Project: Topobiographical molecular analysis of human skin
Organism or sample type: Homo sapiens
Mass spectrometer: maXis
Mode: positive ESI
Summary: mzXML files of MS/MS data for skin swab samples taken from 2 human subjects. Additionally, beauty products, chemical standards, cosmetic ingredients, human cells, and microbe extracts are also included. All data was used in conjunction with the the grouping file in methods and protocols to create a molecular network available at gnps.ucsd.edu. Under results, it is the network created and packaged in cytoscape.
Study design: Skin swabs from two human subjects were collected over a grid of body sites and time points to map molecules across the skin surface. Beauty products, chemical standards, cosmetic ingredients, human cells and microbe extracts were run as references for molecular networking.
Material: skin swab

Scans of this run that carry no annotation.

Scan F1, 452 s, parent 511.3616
m/z	Abund [%]
133.0817	12
254.2456	9
309.2762	100
310.2808	13
311.2856	14
502.8571	42
503.3548	16
503.8567	16
505.3326	17
509.3443	22

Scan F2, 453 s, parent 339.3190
m/z	Abund [%]
117.0267	6
153.1608	5
163.0749	5
178.1673	5
197.0522	5
215.1467	10
303.2996	11
309.6912	5
321.3074	7
337.1035	100

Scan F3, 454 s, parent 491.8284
m/z	Abund [%]
309.2766	100
310.2749	16
455.3293	14
475.4007	15
476.3490	14
480.8439	32
481.3512	29
483.3223	29
483.8205	34
489.3568	27

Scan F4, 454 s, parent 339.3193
m/z	Abund [%]
135.1144	6
163.0765	5
163.1433	5
195.1707	8
200.0976	5
265.2517	5
301.1440	6
321.3149	12
337.1031	100
337.2375	8

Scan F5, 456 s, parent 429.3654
m/z	Abund [%]
131.0878	9
147.1139	9
212.1501	9
225.1657	9
327.2649	9
393.3493	22
411.3584	45
412.3646	18
427.3016	15
429.3714	100

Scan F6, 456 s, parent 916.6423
m/z	Abund [%]
309.2787	59
319.9326	31
321.9297	42
433.9427	22
453.9504	36
545.9487	17
565.9599	38
677.9800	73
678.9656	19
789.9871	100

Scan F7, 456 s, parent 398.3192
m/z	Abund [%]
103.0479	10
179.1755	10
185.1313	10
199.0808	14
289.2334	11
321.3126	13
364.6889	11
380.3145	100
381.3177	28
396.3666	15

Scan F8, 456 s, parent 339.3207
m/z	Abund [%]
121.0999	8
135.1117	10
139.1114	14
157.1205	8
177.1589	9
205.1919	8
265.2501	8
303.3001	13
321.3139	10
337.1027	100

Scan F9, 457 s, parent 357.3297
m/z	Abund [%]
105.0333	59
139.1104	28
153.1249	33
163.0748	77
167.1407	46
195.1725	35
303.3027	55
304.3033	29
321.3124	100
322.3159	29

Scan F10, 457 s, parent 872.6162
m/z	Abund [%]
109.0317	7
133.0842	6
171.1039	6
203.1444	8
293.2233	6
309.2790	49
310.2799	16
513.3718	11
856.6091	6
872.6279	100

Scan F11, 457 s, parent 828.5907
m/z	Abund [%]
133.0835	4
177.1099	6
309.2767	87
310.2819	18
427.3503	4
693.9337	5
811.5745	11
812.5805	6
825.9656	17
828.6025	100

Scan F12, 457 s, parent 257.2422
m/z	Abund [%]
97.0992	13
103.0751	24
107.0848	12
117.0897	15
135.1158	12
139.1079	10
145.1216	12
153.1264	10
201.1860	11
257.2459	100

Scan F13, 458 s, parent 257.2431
m/z	Abund [%]
103.0741	26
109.1003	8
117.0908	11
131.1048	10
139.1115	10
145.1208	9
173.1525	12
187.1672	11
237.2205	8
257.2459	100

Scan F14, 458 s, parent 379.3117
m/z	Abund [%]
133.1016	10
195.1214	6
249.1840	9
331.2169	15
337.0952	9
337.2344	20
361.3078	30
362.3060	10
377.2919	10
379.3165	100

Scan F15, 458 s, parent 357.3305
m/z	Abund [%]
105.0321	36
111.1168	16
149.1321	16
153.1278	13
163.0739	100
171.1390	10
251.2269	12
303.7391	10
313.2032	12
321.3163	22

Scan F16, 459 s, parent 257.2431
m/z	Abund [%]
103.0741	26
117.0894	14
125.0948	13
139.1109	9
173.1511	13
187.1671	9
201.1815	9
205.1828	8
219.2057	11
257.2466	100

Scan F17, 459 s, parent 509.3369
m/z	Abund [%]
95.0826	2
239.2350	4
257.2457	4
275.2578	2
471.3427	2
506.3071	2
506.3525	5
507.3296	5
507.3591	3
509.3432	100

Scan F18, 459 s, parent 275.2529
m/z	Abund [%]
103.0752	13
111.0809	6
135.1171	6
139.1096	8
145.1223	11
153.1214	10
159.1394	6
257.2460	100
258.2507	32
275.2553	39

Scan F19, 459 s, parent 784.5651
m/z	Abund [%]
133.0814	12
309.2754	100
310.2821	26
354.2101	12
408.3116	14
443.2702	10
694.9241	10
767.5483	33
781.4936	11
782.4625	30

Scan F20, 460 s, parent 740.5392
m/z	Abund [%]
133.0835	6
177.1128	12
309.2770	100
310.2794	20
337.1018	11
353.3058	5
702.4550	5
723.5266	13
724.5201	12
737.4354	8

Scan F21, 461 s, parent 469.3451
m/z	Abund [%]
105.0720	8
109.0995	10
145.0989	7
175.0961	11
213.1082	11
239.2367	10
425.3437	9
435.3364	10
453.3326	24
469.3508	100

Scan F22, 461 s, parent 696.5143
m/z	Abund [%]
119.0918	6
177.1148	7
191.1469	5
309.1771	6
309.2776	69
310.2806	20
679.4972	21
693.4399	6
693.5204	6
696.5220	100

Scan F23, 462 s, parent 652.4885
m/z	Abund [%]
177.1112	12
309.2776	80
310.2833	29
337.1030	100
337.1960	8
338.1082	9
467.3521	7
635.4685	38
636.4752	13
652.4983	96

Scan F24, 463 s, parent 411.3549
m/z	Abund [%]
95.0838	80
105.0689	61
119.0832	98
121.0657	100
123.1153	98
179.1799	66
228.1784	63
393.3166	76
395.3003	71
409.3000	88

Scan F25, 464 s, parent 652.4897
m/z	Abund [%]
147.1171	13
184.1048	10
261.1071	9
267.1656	11
274.2607	10
309.2791	23
310.2777	23
337.1034	100
338.1081	32
649.4438	10

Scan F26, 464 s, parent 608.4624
m/z	Abund [%]
107.0479	9
165.0892	10
295.1901	18
309.2767	100
310.2838	47
395.3678	10
591.4425	25
592.4439	19
606.4316	9
608.4697	49

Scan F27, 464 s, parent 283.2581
m/z	Abund [%]
109.0995	30
125.0954	30
135.1154	40
139.1105	42
153.1265	31
177.1632	33
181.1582	31
247.2410	100
248.2444	30
265.2504	53

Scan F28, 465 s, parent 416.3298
m/z	Abund [%]
97.0651	12
125.0588	51
126.0634	11
143.0688	100
144.0701	19
239.2362	78
381.2958	40
382.3003	10
399.3082	70
400.3137	19

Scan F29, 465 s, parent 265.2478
m/z	Abund [%]
95.0828	17
109.1014	11
111.1144	12
121.1004	12
122.1026	10
135.1154	18
149.1286	22
247.2415	43
248.2438	15
265.2509	100

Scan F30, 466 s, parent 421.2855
m/z	Abund [%]
211.1352	2
251.0460	2
332.1909	2
357.1954	2
382.4135	2
405.2881	4
405.3535	2
406.3425	2
419.2795	2
421.2911	100

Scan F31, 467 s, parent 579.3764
m/z	Abund [%]
139.1073	7
143.0889	7
193.0234	7
219.1398	7
243.2339	7
289.1759	7
325.1230	7
577.3693	11
577.3994	26
579.3839	100

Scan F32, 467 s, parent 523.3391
m/z	Abund [%]
133.0980	16
209.0793	18
294.1468	11
309.2755	67
310.2779	64
479.3944	14
504.3904	18
520.3610	12
521.2113	33
521.3420	100

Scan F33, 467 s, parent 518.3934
m/z	Abund [%]
227.1270	95
228.1272	18
243.1203	41
245.1359	100
246.1419	21
309.2803	30
313.2708	75
314.2748	20
481.3504	43
483.3665	89

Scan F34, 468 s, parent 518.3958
m/z	Abund [%]
227.1268	69
243.1196	14
245.1369	100
246.1405	15
309.2759	10
313.2724	83
314.2733	20
481.3523	8
483.3647	41
484.3692	12

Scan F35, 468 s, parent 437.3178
m/z	Abund [%]
89.0551	9
111.1134	9
128.0681	9
215.1787	12
261.0781	9
311.2736	22
399.3424	12
419.3582	10
422.3549	11
437.3209	100

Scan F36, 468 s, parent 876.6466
m/z	Abund [%]
275.2083	30
389.1969	32
467.3496	100
581.3883	37
753.9305	32
860.6292	49
873.5221	40
873.5429	36
873.5562	38
874.6456	32

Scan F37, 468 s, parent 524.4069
m/z	Abund [%]
109.0607	9
283.1726	23
311.1677	13
479.3894	15
480.3952	14
509.4059	13
521.3448	100
522.2267	11
522.3450	67
524.4089	30

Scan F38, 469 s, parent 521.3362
m/z	Abund [%]
227.1258	19
228.1299	12
245.1376	17
246.1375	9
313.2703	15
314.2770	7
483.3643	18
484.3710	18
485.3693	7
521.3428	100

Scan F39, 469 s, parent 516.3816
m/z	Abund [%]
123.0803	16
227.1271	56
228.1308	13
243.1203	17
245.1371	45
313.2731	53
481.3507	51
482.3542	16
483.3683	100
484.3696	28

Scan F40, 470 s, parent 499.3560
m/z	Abund [%]
125.0945	7
227.1270	53
243.1229	7
245.1381	30
313.2721	30
314.2726	9
481.3503	11
483.3660	100
484.3705	23
496.3665	7

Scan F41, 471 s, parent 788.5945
m/z	Abund [%]
133.0850	73
177.1116	65
200.1624	62
365.1309	94
366.1380	69
377.3021	69
381.2878	67
396.2378	100
475.3350	58
772.5850	71

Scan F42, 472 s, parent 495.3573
m/z	Abund [%]
126.1003	7
133.0820	9
155.0688	8
251.0413	7
286.2623	7
315.2784	7
449.3229	8
459.3716	7
477.4163	10
495.3628	100

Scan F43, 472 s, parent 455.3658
m/z	Abund [%]
159.1180	9
199.1305	9
239.2342	11
313.2691	7
435.3545	7
436.3269	7
452.3243	6
453.2846	8
453.3307	7
455.3719	100

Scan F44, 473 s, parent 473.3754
m/z	Abund [%]
143.1050	6
199.1323	6
217.1423	26
221.2227	7
239.2369	19
313.2708	23
314.2778	12
433.3404	7
455.3695	100
456.3773	44

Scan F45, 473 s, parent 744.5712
m/z	Abund [%]
133.0861	7
177.1118	10
221.1369	7
313.3066	6
337.1051	33
353.2102	9
487.2468	7
726.5715	7
727.5542	18
744.5784	100

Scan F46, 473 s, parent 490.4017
m/z	Abund [%]
137.1353	6
217.1393	15
250.0594	5
251.0413	7
313.2712	25
314.2752	7
331.2858	10
455.3704	100
456.3773	26
457.3819	10

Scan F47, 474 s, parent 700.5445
m/z	Abund [%]
163.0751	9
265.1609	8
337.1024	7
540.4542	8
683.5297	25
684.5348	11
685.5493	9
697.4619	11
698.5062	8
700.5534	100

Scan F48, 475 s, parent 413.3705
m/z	Abund [%]
133.0993	5
395.3658	25
396.3701	8
411.3609	100
413.3741	38

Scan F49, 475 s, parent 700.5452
m/z	Abund [%]
177.1122	21
201.8704	11
263.0446	12
365.1331	15
445.2398	14
477.3203	12
541.4421	13
683.4662	15
683.5294	48
700.5544	100

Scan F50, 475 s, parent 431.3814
m/z	Abund [%]
149.1302	12
153.1608	13
157.1005	13
243.2059	13
395.3660	40
413.3771	100
414.3398	11
414.3817	53
429.3242	10
431.3802	20

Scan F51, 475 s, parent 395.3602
m/z	Abund [%]
106.0729	11
135.1148	11
159.1172	15
173.1302	14
195.1228	14
213.1621	12
255.2114	16
275.2756	14
301.2888	12
395.3658	100

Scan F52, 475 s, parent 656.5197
m/z	Abund [%]
133.0857	11
221.1298	10
337.1067	9
357.3320	9
446.2808	8
639.5016	42
640.5046	30
653.4368	14
654.3904	9
656.5283	100

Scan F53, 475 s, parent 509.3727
m/z	Abund [%]
171.1009	65
181.1225	60
227.1266	88
297.2852	60
423.3279	100
449.8099	60
471.3362	79
497.7366	70
506.3456	60
507.3669	72

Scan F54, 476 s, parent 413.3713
m/z	Abund [%]
159.1141	8
395.3668	27
396.3670	10
411.3602	100
413.3745	34

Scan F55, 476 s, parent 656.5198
m/z	Abund [%]
119.0875	7
133.0848	7
141.1120	6
149.1328	5
217.1021	6
639.5056	30
640.5090	17
653.4491	7
654.4565	6
656.5276	100

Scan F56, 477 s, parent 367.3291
m/z	Abund [%]
131.0860	4
133.1010	5
145.0999	5
147.1162	5
365.1347	100

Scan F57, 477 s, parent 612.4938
m/z	Abund [%]
109.1003	9
117.0698	10
133.0835	19
177.1092	13
313.3048	16
337.1071	11
357.3324	13
371.2246	32
595.4778	100
596.4865	40

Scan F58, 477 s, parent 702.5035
m/z	Abund [%]
138.0895	15
337.0974	31
365.1337	30
485.3554	10
540.4594	100
541.4630	29
542.4407	51
543.4437	30
700.5265	12
702.5131	40

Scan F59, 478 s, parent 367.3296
m/z	Abund [%]
133.0994	8
145.1004	7
147.1159	8
159.1158	9
173.1311	5
213.1614	5
241.1944	6
365.1349	100
367.3347	87

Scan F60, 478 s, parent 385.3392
m/z	Abund [%]
105.0705	22
131.0887	32
158.1139	17
159.1147	19
177.1239	16
205.1948	20
241.1883	28
367.3341	100
368.3370	70
383.3289	20

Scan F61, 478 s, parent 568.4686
m/z	Abund [%]
133.0822	13
177.1108	21
221.1480	13
313.3111	15
327.2011	15
357.3323	17
509.9999	13
551.4490	100
552.4512	30
568.4750	91

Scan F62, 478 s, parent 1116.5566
m/z	Abund [%]
105.0323	33
129.0547	18
177.0895	71
201.1112	25
377.1945	38
378.2027	23
777.3923	17
799.3802	36
945.4536	18
1116.5699	100

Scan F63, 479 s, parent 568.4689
m/z	Abund [%]
133.0837	10
177.1093	15
178.1142	10
221.1354	16
299.2493	11
308.2374	9
327.1959	24
357.3296	15
551.4504	100
552.4495	42

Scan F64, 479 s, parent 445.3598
m/z	Abund [%]
273.1832	11
285.2606	11
287.1975	18
409.3445	20
410.3561	14
425.3383	11
427.3558	44
428.3556	30
429.3699	18
445.3662	100

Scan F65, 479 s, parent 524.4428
m/z	Abund [%]
177.1109	25
225.2581	13
277.2111	15
283.1726	32
313.3063	15
507.4234	100
508.4275	42
509.4296	17
521.3430	16
524.4464	33

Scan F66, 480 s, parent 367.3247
m/z	Abund [%]
365.1342	100

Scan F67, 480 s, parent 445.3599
m/z	Abund [%]
133.1007	9
275.2771	7
385.3539	11
409.3437	18
411.3493	7
413.3390	22
427.3549	24
428.3558	24
429.3695	11
445.3651	100

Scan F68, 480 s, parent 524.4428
m/z	Abund [%]
133.0891	14
177.1124	16
283.1751	17
284.1824	13
313.3057	12
479.4060	11
507.4203	100
508.4271	42
509.4070	11
522.2161	13

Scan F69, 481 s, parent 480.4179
m/z	Abund [%]
105.0319	20
133.0862	15
177.0862	30
223.1230	13
225.2542	12
239.1471	47
313.3069	17
357.3215	12
463.3989	100
464.4039	35

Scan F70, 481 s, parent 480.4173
m/z	Abund [%]
133.0852	12
177.0900	19
221.1360	15
239.1471	41
269.2785	6
313.3062	15
357.3293	9
463.3984	100
464.3985	41
465.4052	8

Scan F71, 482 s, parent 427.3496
m/z	Abund [%]
95.0838	10
205.1960	31
206.1964	12
209.1534	13
219.2052	12
231.2096	13
409.3520	15
425.2884	14
425.3419	22
427.3525	100

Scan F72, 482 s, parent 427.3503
m/z	Abund [%]
107.0840	14
149.1327	16
191.1793	14
205.1931	33
217.1937	30
232.2128	13
235.1723	13
407.3630	20
425.3725	18
427.3560	100

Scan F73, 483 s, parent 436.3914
m/z	Abund [%]
119.0875	8
133.0864	11
151.0969	11
169.0998	8
177.1091	11
195.1208	36
401.3467	10
419.3708	100
420.3739	35
421.3490	15

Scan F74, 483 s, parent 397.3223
m/z	Abund [%]
115.9644	5
133.1048	5
161.1281	5
179.1771	6
203.1748	5
261.2638	7
331.7310	5
395.3001	5
395.3609	19
397.3280	100

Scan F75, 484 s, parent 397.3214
m/z	Abund [%]
92.0557	3
105.0733	5
139.1484	3
148.1171	5
154.1022	3
214.1970	3
367.2014	3
381.3275	3
395.3671	11
397.3252	100

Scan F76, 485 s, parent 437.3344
m/z	Abund [%]
109.1022	5
123.1174	5
137.1328	4
173.1319	5
177.1152	5
185.1352	5
324.2760	5
342.3374	4
435.3266	9
437.3395	100

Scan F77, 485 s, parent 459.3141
m/z	Abund [%]
203.1833	6
295.1773	5
403.3971	5
415.3564	8
416.3537	6
441.3673	6
443.3621	6
457.3061	12
457.3350	10
459.3200	100

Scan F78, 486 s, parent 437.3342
m/z	Abund [%]
105.0699	2
119.0840	2
131.0831	2
145.0980	3
173.1350	3
188.1498	2
213.1205	2
231.1351	2
421.3491	2
437.3399	100

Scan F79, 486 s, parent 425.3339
m/z	Abund [%]
95.0832	10
109.1009	14
119.0822	12
135.1201	10
183.1169	11
189.1619	10
269.1906	10
407.3584	10
423.3677	11
425.3381	100

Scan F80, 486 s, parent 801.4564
m/z	Abund [%]
337.0972	6
365.1314	27
366.1396	13
437.3362	5
438.3391	4
459.3212	100
460.3239	28
461.3286	8
797.5572	6
798.5220	5

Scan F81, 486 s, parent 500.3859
m/z	Abund [%]
167.1038	20
209.1159	36
227.1266	39
459.3235	100
460.3267	43
465.3573	55
466.3611	19
467.3714	16
483.3673	31
484.3638	26

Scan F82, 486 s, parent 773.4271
m/z	Abund [%]
227.1270	7
337.1011	40
338.1129	15
459.3227	100
460.3275	46
461.3286	13
754.5213	10
761.0109	9
770.0399	13
770.5458	10

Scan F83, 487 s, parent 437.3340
m/z	Abund [%]
105.0684	14
121.1015	8
145.1008	8
158.1064	7
159.1155	8
161.0988	7
173.1293	15
187.1457	8
419.3327	8
437.3387	100

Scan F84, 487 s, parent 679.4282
m/z	Abund [%]
125.0925	10
337.1040	36
338.1037	12
365.1340	100
366.1391	30
383.1971	9
384.2065	12
401.2147	13
641.4381	9
677.4349	18

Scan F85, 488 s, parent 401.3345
m/z	Abund [%]
105.0699	2
131.0815	2
143.0841	2
273.2572	3
291.2656	10
292.2691	4
365.3136	4
383.3324	5
399.3103	3
401.3398	100

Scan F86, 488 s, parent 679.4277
m/z	Abund [%]
117.0933	7
227.1272	15
335.1763	7
337.1009	46
338.1095	21
365.1343	100
366.1375	20
392.2149	7
471.3434	7
677.4540	18

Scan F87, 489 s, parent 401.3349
m/z	Abund [%]
95.0849	2
105.0697	3
119.0844	2
133.0961	3
175.1108	2
291.2674	14
292.2692	3
383.3283	4
399.3096	2
401.3396	100

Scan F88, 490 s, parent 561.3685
m/z	Abund [%]
119.0831	11
145.1055	9
189.1591	10
195.1366	9
315.2932	13
337.1068	10
411.3575	14
547.4867	9
559.3857	11
561.3753	100

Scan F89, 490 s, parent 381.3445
m/z	Abund [%]
133.0999	12
145.0999	17
159.1164	10
161.1325	6
187.1469	8
201.1606	11
203.1796	7
241.1952	7
261.2535	12
381.3495	100

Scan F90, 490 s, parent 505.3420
m/z	Abund [%]
119.0874	5
125.0931	5
147.1122	4
193.1283	4
199.1310	6
309.2744	6
341.2262	4
439.2815	5
467.3630	4
505.3487	100

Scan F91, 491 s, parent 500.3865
m/z	Abund [%]
167.1087	9
168.0656	11
173.0952	9
191.1069	15
209.1161	13
210.1175	15
221.0421	9
235.0495	10
465.3565	100
466.3563	58

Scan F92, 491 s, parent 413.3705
m/z	Abund [%]
97.0636	100
107.0868	50
109.0630	71
121.1006	43
245.1880	50
301.2542	43
377.2715	64
395.3622	66
396.3640	45
411.3620	88

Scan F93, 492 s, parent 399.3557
m/z	Abund [%]
119.0854	11
131.0862	11
145.0977	12
151.1069	12
151.1459	14
159.1149	18
161.1328	23
381.3497	75
382.3522	24
399.3595	100

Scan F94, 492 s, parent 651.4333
m/z	Abund [%]
121.1035	5
142.9771	4
149.1011	4
211.1323	4
337.1035	56
338.1026	12
357.2812	4
464.3610	8
649.4274	13
651.4431	100

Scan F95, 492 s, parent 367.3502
m/z	Abund [%]
365.1345	100

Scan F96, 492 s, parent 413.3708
m/z	Abund [%]
101.9408	25
109.0630	100
118.0721	26
134.1044	25
163.1584	27
203.1011	26
245.0511	29
395.3588	36
411.3089	28
411.3596	56

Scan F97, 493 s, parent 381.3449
m/z	Abund [%]
119.0845	6
131.0846	8
133.1003	10
145.0995	9
147.1158	7
159.1155	11
161.1294	8
185.1301	8
261.2546	7
381.3491	100

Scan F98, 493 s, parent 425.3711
m/z	Abund [%]
189.1637	22
191.1770	21
205.1932	33
217.1939	33
231.2081	21
271.2364	24
407.3655	42
408.3700	28
423.1971	28
425.3762	100

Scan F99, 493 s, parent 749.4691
m/z	Abund [%]
173.1517	8
214.1517	8
267.1171	12
289.2342	10
298.7405	8
337.1063	7
365.1393	7
746.5045	7
747.4667	13
749.4788	100

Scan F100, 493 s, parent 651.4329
m/z	Abund [%]
115.0840	7
139.1167	8
309.1757	7
337.1028	27
338.1068	17
359.2360	13
617.4999	7
648.4012	12
649.4282	37
651.4398	100
